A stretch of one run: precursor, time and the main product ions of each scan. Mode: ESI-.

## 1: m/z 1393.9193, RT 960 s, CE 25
253.2181; 9999
1393.9187; 3823
281.2498; 2888
389.2108; 2049
152.9953; 2033
829.4417; 1611
801.4109; 1528
279.2339; 820
78.9583; 630
227.2020; 486
417.2466; 312
255.2342; 301
565.1971; 295
254.9447; 256
134.9847; 203
415.2267; 200

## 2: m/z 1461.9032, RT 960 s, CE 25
253.2178; 9999
1393.9083; 4929
152.9957; 3811
389.2112; 2925
281.2506; 2727
279.2335; 1931
829.4410; 1914
285.2701; 1114
1208.7882; 883
78.9585; 827

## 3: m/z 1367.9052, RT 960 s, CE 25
253.2181; 9999
1367.9052; 4736
152.9957; 3486
227.2014; 2876
281.2495; 2500
255.2319; 1846
89.8778; 1649
251.9811; 1614

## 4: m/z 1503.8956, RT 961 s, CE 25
253.2180; 9999
301.9524; 9892
212.8030; 5629
167.4584; 5043
342.0938; 5043
311.1606; 4980
111.4038; 4809
91.3144; 4714
353.8237; 4687
78.7976; 4641
75.0393; 4267
78.0166; 4160

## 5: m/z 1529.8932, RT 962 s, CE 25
1207.3923; 9999
253.2188; 9193
801.4164; 8647
1393.9231; 8471
1213.3772; 7377
106.9049; 7182
531.8911; 7172
90.3141; 6752

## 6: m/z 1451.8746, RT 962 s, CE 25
301.9490; 9999
253.2194; 8710
78.9582; 6430
1083.7759; 6215
152.9947; 6127
1439.6207; 5698
615.2486; 5239
657.2590; 4973

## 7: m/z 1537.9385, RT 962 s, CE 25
390.4779; 9999
137.8348; 7939
79.8929; 7861

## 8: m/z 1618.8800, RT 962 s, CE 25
585.3423; 9999
114.8827; 8852
1158.0370; 8832
226.1849; 8612
758.8541; 8437
505.5988; 8290
276.8891; 7836
183.8568; 7831

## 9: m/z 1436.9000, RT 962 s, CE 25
253.2186; 9999
279.2346; 9389
152.9955; 8305
281.2487; 4606
78.9580; 4306
280.2356; 3720
389.2091; 3274
267.2339; 2944
415.2267; 2463
254.2219; 2383
417.3953; 2008
149.9014; 1964
220.8613; 1858
134.1782; 1798
253.8631; 1715

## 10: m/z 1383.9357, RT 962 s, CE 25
301.9016; 9999
253.2185; 6215
152.9956; 3957
530.1505; 3559
279.2352; 3298
336.7025; 3088
578.9022; 2861
78.9582; 2815
1188.4790; 2805
538.0988; 2778
493.8722; 2563

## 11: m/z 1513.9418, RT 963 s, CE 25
279.2347; 9999
253.2182; 7167
1445.9514; 6606
152.9957; 5244
281.2487; 3789
1242.2545; 3496
99.4731; 3257
78.3541; 3203
1471.4116; 3188
152.9534; 2956
272.8636; 2832
686.5746; 2756
99.6488; 2556
241.8190; 2478

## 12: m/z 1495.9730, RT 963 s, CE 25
279.2331; 9999
215.0294; 4465
1230.7296; 3715
281.2506; 3691
301.9006; 3393
152.9953; 3347
752.8063; 3305
215.0108; 3044
86.9856; 2697

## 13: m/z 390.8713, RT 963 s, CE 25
214.2003; 9999
202.9303; 8085
214.2234; 3386
126.8949; 2798
257.9009; 2702

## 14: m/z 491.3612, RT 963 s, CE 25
94.1887; 9999
415.4171; 8798
213.5910; 8632
88.6751; 8339
192.7568; 8227
78.1267; 8129
76.6954; 7861

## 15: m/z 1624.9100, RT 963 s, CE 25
190.8924; 9999
826.2877; 8998
192.0154; 8451
450.0329; 8402
106.7832; 8363
109.8934; 7787

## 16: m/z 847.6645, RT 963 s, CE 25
847.6636; 9999
217.8593; 2142
501.7852; 1633
219.0685; 1583
250.1906; 1346

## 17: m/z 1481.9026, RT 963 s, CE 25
436.9957; 9999
344.9493; 7143
891.4134; 6996
1481.8987; 6952
889.3996; 6103
253.2183; 4719
288.9213; 3664
326.9376; 3484
1113.8754; 3403
270.9105; 3235
331.8850; 3217
160.1106; 2898
346.1627; 2829
117.0472; 2822
628.1913; 2763

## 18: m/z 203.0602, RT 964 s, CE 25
161.0128; 9999
203.0600; 2944
114.9382; 1654
160.8923; 1456
118.9656; 870
99.9249; 541
115.9200; 511
158.9977; 358
156.9989; 346
176.9304; 331
113.0602; 322
158.9290; 316

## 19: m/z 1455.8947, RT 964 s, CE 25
681.6909; 9999
217.8565; 9931
222.0604; 8769
281.2475; 8422
378.8681; 8197
217.9925; 7836
93.0210; 7538

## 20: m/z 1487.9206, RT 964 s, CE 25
253.2183; 9999
1419.9371; 6752
279.2338; 6318
281.2501; 4267
152.9953; 3100
389.2105; 1999
829.4513; 1316
78.9582; 1113
827.4217; 1067
516.0328; 714
142.1446; 679
259.1853; 678

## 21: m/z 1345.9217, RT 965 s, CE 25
253.2184; 9999
152.9956; 4855
78.9581; 2978
389.2125; 2827
227.2018; 2741
281.2501; 2448
255.2339; 2084
407.2214; 1420
617.4187; 1333
643.4426; 1330
363.1946; 1324
391.2264; 979
671.4695; 839
1278.6205; 731
645.4470; 721
279.2329; 666
1192.7224; 635

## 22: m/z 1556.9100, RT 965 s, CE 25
301.9484; 9999
279.2337; 5517
253.2184; 5126
1420.9052; 4985
764.2236; 3488
174.0416; 3405
152.9955; 3132
534.1492; 3086
281.2484; 2946

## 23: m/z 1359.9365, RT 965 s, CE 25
253.2178; 9999
152.9957; 8349
78.9583; 4040
281.2498; 3344
267.2352; 3169
389.2123; 2983
227.2032; 2898
241.2188; 1808
631.4324; 1632
485.3705; 1288
201.2065; 1284
377.3307; 1194
316.0876; 1191
319.1332; 1139
424.4345; 1129

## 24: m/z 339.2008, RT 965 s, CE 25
339.2013; 9999
214.9118; 912
150.8654; 473
214.0546; 446
207.8358; 440

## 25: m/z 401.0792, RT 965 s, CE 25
331.1107; 9999
357.0905; 7216
313.1008; 5288
301.9043; 3076
112.9848; 2304
395.9208; 1938
261.8398; 1747
157.0157; 1649

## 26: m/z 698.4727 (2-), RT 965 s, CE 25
253.2182; 9999
279.2334; 5395
281.2488; 4436
89.1016; 2036
109.8317; 1941
125.0870; 1908
179.3703; 1878
82.0401; 1815

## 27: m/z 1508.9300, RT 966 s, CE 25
436.9960; 9999
215.8008; 8075
1508.9307; 7592
344.9459; 7548
326.9377; 5956
1405.6638; 5527
632.6588; 5497
356.0772; 5454
519.5126; 5434
173.5922; 5209
472.0163; 5209
174.3742; 4709
710.4903; 4672
535.5430; 4514
238.0488; 4294
79.5954; 4201

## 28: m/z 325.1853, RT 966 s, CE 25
325.1851; 9999
189.0077; 472
216.0202; 439
298.7612; 319
283.2027; 258
179.0177; 246

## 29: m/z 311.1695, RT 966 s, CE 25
174.9558; 9999
311.1694; 6625
223.0397; 1031
267.0302; 961
146.9606; 842
241.0506; 811
301.9531; 396
242.9457; 213

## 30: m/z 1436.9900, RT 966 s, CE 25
152.9956; 9999
253.2186; 9057
281.2495; 4545
78.9583; 4209
279.2332; 4004
267.2333; 3723
301.9059; 3586
280.2356; 2566
903.1130; 2282
198.8559; 2163
402.7483; 2109
156.9185; 1858
82.0537; 1836

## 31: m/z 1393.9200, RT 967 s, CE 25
253.2182; 9999
1393.9235; 5307
281.2512; 2405
389.2115; 2287
152.9958; 1869
801.4133; 1664
829.4465; 1498
279.2348; 1302
78.9580; 1070
227.2023; 691
891.5349; 620
255.2313; 613
118.9900; 537

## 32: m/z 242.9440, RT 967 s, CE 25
174.9558; 9999
146.9608; 2502

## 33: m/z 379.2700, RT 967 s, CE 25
174.9560; 9999
301.9518; 1418
242.9441; 1404
311.1715; 1293
88.0664; 555
193.7747; 516
75.9050; 491
107.9459; 447

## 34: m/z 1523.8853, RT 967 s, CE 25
685.7894; 9999
889.3681; 9730
452.9150; 9604
867.0757; 8910
227.4382; 8412
217.7072; 8134
183.1042; 7792

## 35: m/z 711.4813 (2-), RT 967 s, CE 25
279.2339; 9999
253.2178; 8349
281.2499; 7460
78.8698; 3564
118.4482; 3413
1030.0065; 3208
233.6475; 3137
416.6837; 3132
609.0541; 3064
80.7836; 3017
84.9555; 2883
230.8258; 2705
77.2690; 2517

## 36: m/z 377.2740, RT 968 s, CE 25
220.1426; 9999
95.5091; 9086
303.4016; 8700
92.3650; 8442
76.5851; 8241
86.0594; 8031
119.8936; 7690
81.5209; 7177

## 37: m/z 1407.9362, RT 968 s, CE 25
253.2179; 9999
267.2335; 4633
1407.9329; 4487
281.2481; 3730
389.2121; 2499
152.9957; 2436
829.4449; 1527
78.9580; 1179
843.4550; 975
815.4259; 932
320.1127; 768
374.2332; 765
596.3688; 723
171.9133; 700

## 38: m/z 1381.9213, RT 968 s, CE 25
253.2184; 9999
1381.9216; 8676
281.2503; 4714
215.1563; 4060
267.2354; 3881
301.9380; 3383
152.9955; 3342
789.4053; 3303
863.5579; 2734

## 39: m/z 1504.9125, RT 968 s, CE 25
279.2343; 9999
253.2187; 7255
79.8338; 5151
1129.9249; 5146
1189.1469; 5126
87.1913; 4777
416.0191; 4675
78.9936; 4619
100.2345; 4509
332.7736; 4336
483.6095; 4206
86.1571; 4040
128.0086; 4008
106.3591; 4006

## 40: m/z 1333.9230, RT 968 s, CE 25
227.2015; 9999
152.9956; 9223
78.9580; 7968
253.2149; 7255
241.2177; 5395
301.9453; 4980
766.7037; 4704
828.2770; 4619
629.0235; 4101

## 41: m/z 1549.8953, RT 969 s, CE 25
194.9716; 9999
87.1780; 8686
241.2855; 8300
249.4278; 8168
89.8093; 7846
77.0725; 6987

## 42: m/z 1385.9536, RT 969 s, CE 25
253.2180; 9999
152.9955; 4741
267.2338; 4265
389.2113; 3571
281.2496; 3276
78.9582; 2907
671.4681; 1510
657.4529; 1330
1385.9548; 1283
407.2218; 1268
403.2270; 1196
643.4363; 666
417.2418; 654
685.4803; 547
421.2339; 418
96.9687; 410
279.2333; 244

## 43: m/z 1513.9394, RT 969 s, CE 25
279.2337; 9999
253.2178; 9120
1445.9496; 8061
281.2490; 5937
152.9949; 3347
827.4208; 2074
853.4299; 1867
217.1605; 1841
78.9582; 1612
829.4459; 1603
415.2247; 1411
275.3323; 1382
1375.4865; 1299
502.4932; 1269
101.2606; 1267
675.7162; 1228
451.0609; 1216
95.6668; 1193
100.8237; 1183
274.5295; 1163
78.2985; 1129
123.6683; 1106

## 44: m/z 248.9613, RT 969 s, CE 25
112.9849; 9999
180.9734; 274
216.1072; 272

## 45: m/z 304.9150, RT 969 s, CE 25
174.9559; 9999
146.9603; 1711
304.9153; 535
97.9604; 385
126.9046; 373
107.1412; 339
143.1578; 326
97.9670; 319
122.0948; 309

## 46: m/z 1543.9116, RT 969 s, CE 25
253.2174; 9999
1318.5358; 9613
779.1705; 7758
99.3459; 7348
84.2111; 7333
127.7592; 7201
102.1593; 6972
77.9047; 6967

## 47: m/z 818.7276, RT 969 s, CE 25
301.9017; 9999
617.6967; 5600
490.0530; 5336
281.2470; 5082
92.0390; 4802
135.9404; 4697
474.8611; 4658
113.9178; 4626

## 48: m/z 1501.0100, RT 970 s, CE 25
279.2339; 9999
305.2477; 7597
152.9956; 7485
262.5852; 5288
281.2483; 5214
292.1821; 4965
853.9419; 4880
409.2077; 4772
1092.9777; 4638
257.6606; 4633
358.4392; 4502
173.2321; 4284

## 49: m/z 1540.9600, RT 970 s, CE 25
279.2339; 9999
1472.9587; 6186
280.2379; 5615
1017.6420; 4216
281.2494; 4065
434.7152; 3659
250.7871; 3608
98.4991; 3327

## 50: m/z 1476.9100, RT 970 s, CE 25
253.2172; 9999
1408.9454; 7123
152.9957; 6362
281.2494; 5707
78.9582; 3916
282.2529; 3667
254.2214; 3510
389.2128; 3159
267.2347; 2763
301.9590; 2744
417.2411; 2259
163.2101; 1498
289.1559; 1467
316.2901; 1462

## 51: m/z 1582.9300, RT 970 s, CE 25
1446.9276; 9999
1170.2776; 8119
253.2177; 7968
436.7905; 7397
366.9949; 7299
881.9366; 7294
268.9168; 6860
81.5607; 6464
93.9505; 5595
94.4706; 5112

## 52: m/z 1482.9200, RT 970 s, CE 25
852.7344; 9999
347.5851; 9931
97.9285; 9281
217.7583; 8803
85.7498; 8446
289.4531; 8432
126.6188; 7914

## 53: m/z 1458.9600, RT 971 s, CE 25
1254.6049; 9999
967.3412; 9506
565.6418; 9223

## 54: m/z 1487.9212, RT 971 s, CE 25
279.2342; 9999
253.2190; 9535
281.2498; 7431
152.9950; 4973
1419.9359; 4892
901.9207; 3259
254.2246; 2768

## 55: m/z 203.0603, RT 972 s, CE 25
161.0130; 9999
203.0602; 2912
114.9381; 1385
118.9658; 1012
160.8927; 820
158.9971; 508
115.9204; 421
156.9989; 396
99.9249; 365
116.9288; 360
158.8934; 349
116.9392; 287
171.9211; 233

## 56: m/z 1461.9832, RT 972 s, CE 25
152.9958; 9999
279.2331; 9154
267.2335; 6982
78.9582; 5937
281.2502; 5790
253.2189; 5698
303.2345; 3003
389.2068; 2783
1414.8644; 2427
415.2243; 2218
288.6882; 2137
259.2184; 1654
163.0269; 1599

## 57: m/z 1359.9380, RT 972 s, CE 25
253.2179; 9999
152.9955; 6948
78.9582; 4509
281.2495; 4255
267.2342; 3523
389.2119; 3513
241.2175; 2780
227.2019; 2337
1359.9252; 2019
255.2332; 1650
407.2241; 1322
671.4684; 1266
377.2135; 1088
403.2271; 1076
631.4382; 1071
391.2271; 1003
363.1979; 978
657.4530; 834
645.4536; 737
96.9692; 732
643.4421; 661
301.8961; 572

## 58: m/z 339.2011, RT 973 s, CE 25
339.2013; 9999
214.9270; 772
214.9064; 542
217.0399; 430
187.0622; 427
91.0902; 416
229.0888; 369

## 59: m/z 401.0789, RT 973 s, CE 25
357.0889; 9999
331.1110; 8549
112.9847; 4375
301.9490; 3911
313.0994; 3261
201.8727; 1553
125.9827; 1548
198.9158; 1466

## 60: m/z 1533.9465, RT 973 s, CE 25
217.8515; 9999
436.9945; 8886
273.3434; 8359
144.2207; 8344
202.5948; 7797
242.0541; 7768
79.4534; 7489
120.6234; 7338
290.5917; 7333
115.7691; 7240
132.3829; 7021
164.8335; 6957

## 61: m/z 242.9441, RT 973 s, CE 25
174.9559; 9999
146.9608; 2710

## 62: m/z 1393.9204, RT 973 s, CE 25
253.2183; 9999
1393.9271; 4338
389.2115; 2445
281.2516; 2268
1144.4723; 2066
152.9961; 1887
215.9986; 1557
310.9639; 1509
316.3546; 1330

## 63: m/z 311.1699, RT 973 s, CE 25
174.9560; 9999
311.1697; 5058
223.0405; 751
146.9610; 637
267.0311; 542
241.0509; 426
242.9440; 263

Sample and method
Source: Homo sapiens
MS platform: ABI Sciex 6600 TripleTOF
Material: Cultured cells
Genotype: wild type
Strain: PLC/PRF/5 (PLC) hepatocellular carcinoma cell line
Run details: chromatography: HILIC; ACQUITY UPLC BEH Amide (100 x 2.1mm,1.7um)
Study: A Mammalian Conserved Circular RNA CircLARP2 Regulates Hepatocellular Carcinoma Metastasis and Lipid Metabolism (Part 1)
